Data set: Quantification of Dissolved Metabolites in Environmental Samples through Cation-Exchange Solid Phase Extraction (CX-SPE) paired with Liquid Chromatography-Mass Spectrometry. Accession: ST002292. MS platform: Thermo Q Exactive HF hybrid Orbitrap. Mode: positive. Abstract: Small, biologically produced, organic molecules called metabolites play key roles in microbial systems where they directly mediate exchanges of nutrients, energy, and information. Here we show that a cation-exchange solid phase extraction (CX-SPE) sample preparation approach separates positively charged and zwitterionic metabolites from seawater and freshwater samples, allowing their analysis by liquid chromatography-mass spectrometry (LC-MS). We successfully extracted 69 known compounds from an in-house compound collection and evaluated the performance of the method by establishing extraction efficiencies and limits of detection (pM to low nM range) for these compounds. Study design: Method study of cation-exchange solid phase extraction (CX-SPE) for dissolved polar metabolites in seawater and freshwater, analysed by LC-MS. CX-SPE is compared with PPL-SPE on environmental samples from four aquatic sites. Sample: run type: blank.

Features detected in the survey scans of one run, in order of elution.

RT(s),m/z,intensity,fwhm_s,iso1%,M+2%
672,131.163,1.6e4,30,-,-
673,140.034,3.1e4,99,-,-
673,176.140,1.7e4,34,-,-
675,132.077,3.8e4,13,-,-
675,106.066,1.8e4,17,-,-
675,489.991,1.7e4,42,-,-
675,150.092,1.9e4,323,-,-
675,86.097,1.6e4,32,-,-
676,148.112,1.9e4,173,-,-
677,147.984,1.6e4,9,-,-
680,419.002,2.1e4,9,-,-
682,133.063,1.8e4,7,-,-
682,302.306,1.6e4,12,-,-
683,492.325,1.9e4,138,-,-
684,159.031,1.6e4,69,-,-
685,137.082,2.1e4,16,-,-
686,564.144,4.4e4,15,-,-
686,250.178,2.1e4,79,-,-
686,438.830,2.0e4,63,-,-
686,176.092,1.6e4,13,-,-
687,397.020,1.0e5,22,14,-
687,396.917,3.3e4,19,-,-
687,140.057,3.2e4,28,-,-
687,316.189,2.9e4,33,-,-
687,586.126,2.5e4,21,-,-
688,431.033,1.2e5,12,16,-
688,453.015,9.1e4,16,17,-
688,400.888,9.1e4,26,-,-
688,193.095,6.8e4,49,-,-
688,356.881,6.3e4,19,26,-
688,141.047,5.7e4,22,-,-
688,352.059,5.4e4,19,-,-
688,266.173,2.5e4,48,-,-
688,678.997,1.7e4,28,-,-
688,93.035,1.6e4,102,-,-
689,365.106,9.7e4,53,-,-
689,245.079,6.4e4,104,-,-
689,474.997,5.4e4,16,-,-
689,382.878,3.4e4,35,-,-
689,416.848,3.3e4,9,-,-
689,608.108,2.7e4,17,-,-
689,478.866,2.0e4,15,-,-
689,397.399,1.9e4,116,-,-
689,722.510,1.8e4,96,-,-
689,280.900,1.8e4,27,-,-
689,135.102,1.7e4,38,-,-
689,509.010,1.7e4,12,-,-
689,147.984,1.6e4,9,-,-
690,102.067,5.6e4,5,-,-
690,114.103,3.6e4,7,-,-
690,130.098,3.4e4,7,-,-
690,399.891,2.2e4,57,-,-
690,261.121,2.1e4,26,-,-
690,86.072,1.9e4,110,-,-
690,134.071,1.7e4,119,-,-
690,210.098,1.6e4,5,-,-
690,99.067,1.6e4,10,-,-
691,323.057,5.9e4,663,-,-
691,99.092,4.4e4,6,-,-
691,291.069,3.3e4,19,-,-
691,338.870,2.9e4,36,-,-
691,474.894,2.5e4,15,-,-
691,587.750,1.8e4,11,-,-
691,170.118,1.8e4,109,-,-
691,140.037,1.7e4,20,-,-
691,335.159,1.7e4,79,-,-
691,454.978,1.7e4,14,-,-
692,278.903,1.3e5,86,-,-
692,136.022,6.1e4,38,-,-
692,355.060,3.5e4,20,-,-
692,126.078,2.8e4,85,-,-
692,391.961,2.3e4,22,-,-
692,413.267,1.8e4,81,-,-
693,335.979,1.9e4,86,-,-
693,162.103,1.5e4,60,-,-
694,106.050,1.0e5,24,-,-
694,133.063,1.8e4,8,-,-
695,213.095,3.6e4,10,-,-
695,225.087,2.5e4,18,-,-
695,150.014,1.9e4,12,-,-
695,313.997,1.7e4,63,-,-
696,294.952,6.7e4,246,-,-
696,210.998,3.5e4,15,-,-
696,279.903,2.4e4,52,-,-
696,401.888,1.9e4,84,-,-
697,467.147,1.9e4,70,-,-
698,82.946,3.6e4,235,-,-
698,232.980,1.7e4,10,-,-
699,146.093,7.3e4,17,-,-
702,170.097,1.6e4,17,-,-
703,90.056,1.2e5,14,-,-
704,102.067,8.2e4,5,-,-
704,103.087,7.6e4,5,-,-
704,117.066,6.8e4,15,-,-
704,130.098,6.5e4,4,-,-
704,133.064,2.2e4,19,-,-
704,170.129,1.8e4,10,-,-
705,99.092,1.0e5,5,-,-
705,114.103,8.1e4,4,-,-
705,154.098,5.7e4,5,-,-
705,100.087,5.4e4,6,-,-
705,168.113,4.0e4,5,-,-
705,139.098,3.7e4,7,-,-
705,152.118,3.3e4,9,-,-
705,88.088,2.6e4,12,-,-
705,141.102,1.8e4,52,-,-
705,207.124,1.8e4,8,-,-
705,153.102,1.7e4,83,-,-
707,112.062,3.6e4,21,-,-
707,209.154,1.7e4,32,-,-
707,137.108,1.6e4,69,-,-
708,76.040,7.9e4,16,-,-
708,103.051,6.5e4,11,-,-
708,132.077,2.7e4,12,-,-
708,430.024,2.4e4,121,-,-
708,86.097,1.6e4,18,-,-
709,360.150,3.7e4,35,-,-
709,87.045,2.2e4,9,-,-
709,366.109,1.6e4,20,-,-
710,148.061,5.2e4,44,-,-
710,130.050,2.2e4,24,-,-
711,336.862,2.1e4,123,-,-
715,140.959,7.2e4,199,-,-
715,134.097,1.7e4,20,-,-
716,340.042,1.6e4,48,-,-
718,115.051,1.6e4,91,-,-
718,374.029,1.6e4,54,-,-
719,133.064,2.1e4,16,-,-
720,131.163,1.9e4,90,-,-
721,276.895,2.1e4,85,-,-
723,164.107,1.8e4,218,-,-
725,178.009,2.0e4,19,-,-
726,218.937,8.3e4,102,-,-
726,240.919,3.7e4,71,-,-
727,198.085,2.0e4,15,-,-
728,176.103,4.0e4,18,-,-
728,79.042,1.7e4,187,-,-
729,134.045,4.9e4,18,-,-
729,114.103,1.7e4,9,-,-
731,300.885,7.0e4,73,-,-
731,274.996,3.3e4,19,-,-
731,378.863,2.6e4,80,-,-
732,347.139,5.4e4,14,-,-
732,199.991,1.7e4,14,-,-
732,280.900,1.5e4,25,-,-
735,201.033,5.8e4,12,-,-
735,107.967,1.6e4,48,-,-
736,120.941,2.0e4,60,-,-
736,223.015,1.8e4,7,-,-
736,133.063,1.6e4,7,-,-
739,108.045,2.1e4,22,-,-
740,96.056,6.6e4,19,-,-
740,112.062,6.3e4,12,-,-
740,120.056,3.7e4,23,-,-
740,97.051,2.1e4,20,-,-
740,120.081,1.6e4,34,-,-
740,85.052,1.6e4,8,-,-
744,209.013,2.3e4,175,-,-
744,230.150,2.1e4,135,-,-
746,242.223,1.6e4,49,-,-
746,280.900,1.6e4,8,-,-
746,402.884,1.5e4,59,-,-
747,194.998,2.0e4,174,-,-
748,181.034,7.7e4,317,-,-
748,161.129,4.4e4,168,-,-
748,340.883,3.2e4,40,-,-
748,322.868,2.3e4,66,-,-
755,115.123,3.7e4,89,-,-
755,103.956,1.9e4,266,-,-
756,133.064,1.9e4,7,-,-
756,482.108,1.6e4,8,-,-
757,610.216,1.6e4,13,-,-
758,587.751,2.4e4,74,-,-
758,98.985,1.7e4,59,-,-
759,483.111,8.5e4,11,-,-
759,398.125,2.6e4,12,-,-
759,374.195,2.0e4,11,-,-
759,629.093,1.6e4,8,-,-
760,435.105,7.4e4,12,-,-
760,588.233,7.0e4,12,-,-
760,477.104,1.6e4,12,-,-
761,371.187,1.1e5,12,-,-
761,461.129,7.0e4,12,-,-
761,393.120,4.8e4,13,-,-
761,457.087,3.1e4,10,-,-
761,337.154,3.0e4,13,-,-
761,114.103,3.0e4,6,-,-
761,505.093,2.8e4,11,-,-
761,379.150,2.7e4,13,-,-
761,437.102,2.4e4,13,-,-
761,115.965,1.9e4,60,-,-
761,139.098,1.8e4,34,-,-
761,209.154,1.8e4,48,-,-
762,133.064,1.9e4,138,-,-
763,89.042,2.1e4,8,-,-
764,521.180,2.3e4,8,-,-
765,543.162,2.2e4,7,-,-
767,333.039,4.6e4,9,-,-
767,311.057,3.6e4,9,-,-
767,184.980,3.1e4,14,-,-
767,428.083,2.1e4,10,-,-
767,527.159,1.6e4,18,-,-
767,450.065,1.6e4,10,-,-
768,294.969,6.4e4,13,-,-
769,228.998,1.3e5,11,-,-
769,127.025,7.3e4,12,-,-
769,246.964,4.2e4,12,-,-
769,204.979,3.4e4,10,-,-
769,422.075,1.9e4,9,-,-
769,162.998,1.8e4,15,-,-
769,224.982,1.6e4,7,-,-
770,216.995,1.3e5,12,-,-
770,378.111,5.4e4,11,-,-
770,400.093,5.3e4,10,-,-
770,355.021,3.7e4,9,-,-
770,587.250,3.5e4,104,-,-
770,334.962,2.5e4,12,-,-
770,195.013,2.3e4,12,-,-
770,172.025,2.1e4,10,-,-
770,383.010,2.1e4,5,-,-
770,400.934,1.6e4,11,-,-
771,286.956,2.4e4,11,-,-
772,238.977,7.4e4,13,-,-
772,106.053,3.6e4,208,-,-
772,222.950,1.8e4,112,-,-
773,278.969,2.2e4,12,-,-
773,157.134,1.9e4,139,-,-
778,113.108,1.4e5,4,-,-
778,99.092,1.1e5,4,-,-
778,156.991,1.0e5,4,-,-
778,102.067,8.0e4,4,-,-
778,101.108,7.5e4,4,-,-
778,100.087,5.8e4,4,-,-
778,158.986,4.6e4,4,-,-
778,88.088,4.5e4,7,-,-
778,144.113,3.5e4,6,-,-
778,115.964,3.1e4,12,-,-
778,145.097,2.7e4,19,-,-
778,139.098,2.4e4,15,-,-
778,100.051,2.4e4,79,-,-
778,141.102,2.2e4,21,-,-
778,152.118,2.0e4,5,-,-
778,185.140,1.8e4,26,-,-
778,86.072,1.8e4,41,-,-
778,141.066,1.6e4,25,-,-
778,162.103,1.5e4,37,-,-
779,213.094,2.5e4,10,-,-
779,186.953,2.0e4,173,-,-
780,378.863,1.8e4,29,-,-
781,276.895,1.7e4,47,-,-
782,296.053,6.9e4,89,-,-
782,129.957,3.1e4,96,-,-
786,336.862,1.5e4,46,-,-
787,332.869,2.2e4,84,-,-
788,214.984,2.6e4,118,-,-
792,357.990,1.8e4,76,-,-
792,162.929,1.6e4,93,-,-
793,144.081,1.7e4,27,-,-
796,398.841,1.7e4,44,-,-
804,292.877,4.8e4,86,-,-
804,142.948,3.2e4,70,-,-
805,362.024,5.5e4,83,-,-
805,226.905,4.3e4,86,-,-
805,220.926,2.5e4,72,-,-
806,232.912,1.9e4,96,-,-
807,78.956,5.2e4,196,-,-
808,242.908,1.8e4,66,-,-
808,262.901,1.7e4,76,-,-
810,340.042,1.9e4,96,-,-
811,184.920,2.9e4,73,-,-
811,202.922,2.6e4,90,-,-
811,120.941,2.0e4,97,-,-
812,178.993,3.2e4,27,-,-
812,200.975,3.2e4,28,-,-
820,164.930,4.5e4,73,-,-
820,540.212,2.0e4,57,-,-
820,536.166,1.7e4,140,-,-
821,120.056,2.7e4,27,-,-
821,380.875,2.0e4,84,-,-
821,70.041,1.8e4,20,-,-
821,144.081,1.7e4,35,-,-
821,120.081,1.7e4,18,-,-
822,112.062,4.8e4,16,-,-
822,97.051,1.8e4,17,-,-
823,198.965,2.2e4,14,-,-
824,146.926,2.1e4,88,-,-
826,202.934,3.2e4,89,-,-
826,402.884,2.8e4,85,-,-
826,134.072,1.6e4,36,-,-
827,230.917,4.4e4,96,-,-
828,130.958,2.1e4,94,-,-
829,260.981,1.7e4,11,-,-
830,164.971,1.7e4,177,-,-
832,296.919,3.1e4,86,-,-
832,290.885,2.5e4,87,-,-
833,340.883,5.1e4,85,-,-
833,186.912,4.3e4,85,-,-
833,294.874,1.6e4,84,-,-
834,105.045,5.2e4,33,-,-
836,252.026,4.3e4,92,-,-
839,207.018,5.0e4,191,-,-
839,208.934,3.5e4,92,-,-
839,180.982,1.8e4,151,-,-
840,246.965,4.9e4,13,-,-
840,193.002,4.4e4,177,-,-
840,268.947,3.3e4,15,-,-
840,422.870,2.0e4,62,-,-
841,250.892,4.7e4,87,-,-
841,213.095,2.3e4,19,-,-
841,317.998,1.7e4,90,-,-
842,318.901,3.6e4,85,-,-
842,141.984,2.0e4,216,-,-
846,204.913,7.1e4,45,-,-
847,274.911,1.3e5,86,-,-
847,402.017,3.2e4,85,-,-
847,322.911,2.6e4,93,-,-
847,310.878,2.4e4,35,-,-
847,380.901,1.8e4,85,-,-
847,220.887,1.6e4,31,-,-
848,210.930,1.6e4,111,-,-
848,304.900,1.6e4,90,-,-
850,270.885,3.2e4,44,-,-
852,376.008,1.6e4,44,-,-
854,88.076,1.4e5,13,-,-
854,276.962,2.1e4,39,-,-
854,200.969,1.8e4,176,-,-
857,140.986,9.2e4,68,-,-
857,194.988,1.8e4,22,-,-
861,374.912,5.0e4,17,-,-
861,480.035,2.6e4,14,-,-
861,352.929,2.4e4,16,-,-
861,414.904,1.6e4,15,-,-
862,304.924,5.6e4,16,-,-
862,492.923,4.6e4,12,-,-
862,284.921,4.2e4,16,-,-
862,250.025,3.5e4,34,-,-
862,326.906,3.1e4,18,-,-
862,324.914,2.4e4,16,-,-
862,414.930,2.1e4,16,-,-
862,528.899,2.0e4,10,-,-
862,306.921,1.9e4,14,-,-
863,308.940,1.3e5,16,9,-
863,105.045,5.6e4,25,-,-
863,102.067,4.3e4,5,-,-
863,145.097,1.8e4,84,-,-
863,524.905,1.8e4,15,-,-
864,286.958,6.0e4,16,-,-
864,309.974,4.8e4,16,-,-
864,694.917,4.3e4,9,-,-
864,486.915,3.7e4,12,-,-
864,554.923,2.5e4,12,-,-
864,444.003,2.4e4,9,-,-
864,254.980,2.1e4,49,-,-
864,461.030,1.7e4,7,-,-
865,682.030,3.3e4,11,-,-
865,542.915,2.1e4,14,-,-
865,612.873,2.1e4,12,-,-
867,458.053,9.6e4,15,16,-
867,448.959,7.7e4,11,-,-
867,262.939,6.5e4,14,-,-
867,465.986,5.5e4,11,-,-
867,590.890,3.2e4,12,-,-
867,578.003,1.7e4,17,-,-
868,364.935,3.1e4,17,-,-
869,125.082,1.2e5,284,-,-
869,358.942,5.1e4,11,-,-
869,388.896,4.9e4,18,-,-
869,445.383,1.7e4,187,-,-
869,229.200,1.6e4,11,-,-
870,366.914,1.3e5,17,10,-
870,380.924,4.8e4,11,-,-
870,92.071,3.7e4,254,-,-
874,300.885,1.7e4,13,-,-
877,196.941,8.1e4,16,-,-
877,368.037,2.6e4,12,-,-
877,302.906,2.6e4,13,-,-
878,262.913,3.7e4,15,-,-
878,290.908,2.2e4,12,-,-
881,268.926,3.4e4,11,-,-
882,276.898,1.1e5,14,-,-
882,134.967,1.0e5,17,-,-
882,346.055,4.1e4,19,-,-
882,388.875,3.3e4,10,-,-
882,310.878,3.0e4,18,-,-
882,376.009,2.8e4,18,-,-
882,172.923,2.5e4,14,-,-
882,338.873,2.2e4,16,-,-
882,120.066,1.7e4,102,-,-
882,410.858,1.7e4,10,-,-
882,442.860,1.6e4,9,-,-
883,396.847,4.3e4,11,-,-
883,418.829,2.8e4,11,-,-
883,222.879,1.7e4,17,-,-
884,105.045,5.0e4,8,-,-
885,220.887,2.8e4,17,-,-
885,466.004,2.7e4,11,-,-
885,420.878,1.6e4,15,-,-
885,487.986,1.6e4,11,-,-
886,207.109,7.5e4,12,-,-
886,298.880,5.9e4,15,-,-
